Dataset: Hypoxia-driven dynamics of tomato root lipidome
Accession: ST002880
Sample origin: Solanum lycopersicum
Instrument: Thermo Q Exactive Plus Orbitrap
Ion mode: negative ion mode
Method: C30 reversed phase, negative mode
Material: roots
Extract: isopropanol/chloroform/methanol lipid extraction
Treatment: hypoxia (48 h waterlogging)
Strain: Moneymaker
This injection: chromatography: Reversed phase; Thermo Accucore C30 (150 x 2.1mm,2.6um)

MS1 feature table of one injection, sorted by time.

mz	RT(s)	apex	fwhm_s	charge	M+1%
876.4551	922	6.6e4	13	-	-
465.4312	923	1.2e5	11	1	35
511.4369	923	6.1e4	10	-	-
770.5342	923	5.9e4	14	1	42
702.5084	925	4.3e5	13	1	49
567.3823	925	3.7e5	11	1	42
951.5131	925	2.5e5	11	1	74
136.8904	925	1.5e5	30	-	-
134.8934	927	4.2e5	33	-	-
954.6600	927	1.2e5	10	1	60
766.5395	927	1.2e5	10	-	-
213.9102	927	9.3e4	35	-	-
157.9000	927	7.6e4	33	-	-
187.8880	927	7.6e4	40	-	-
761.5342	928	5.5e5	11	1	42
582.5106	928	1.9e5	13	1	49
937.6106	928	1.1e5	11	1	47
221.8784	928	1.1e5	40	-	-
224.8799	928	1.0e5	41	-	-
102.9305	928	1.0e5	40	-	-
696.4903	928	9.2e4	8	-	-
336.8557	928	7.4e4	32	-	-
226.9781	930	1.0e5	10	-	-
799.5582	931	4.8e5	12	1	50
112.9804	933	1.5e5	22	-	-
112.9446	933	1.0e5	15	-	-
875.5656	933	6.8e4	12	1	68
842.5921	936	4.8e5	11	1	49
431.3531	936	1.1e5	10	1	27
523.3560	936	8.4e4	11	1	39
113.0236	939	1.4e5	6	-	-
788.5474	939	1.1e5	14	1	42
601.3436	941	3.3e5	11	1	32
787.5511	941	1.1e5	13	-	-
112.9809	942	1.2e5	10	-	-
863.5660	942	1.0e5	10	1	41
963.6266	943	4.8e5	10	1	55
825.5742	944	4.7e5	10	1	54
587.4684	944	3.7e5	14	1	43
112.9804	944	1.5e5	19	-	-
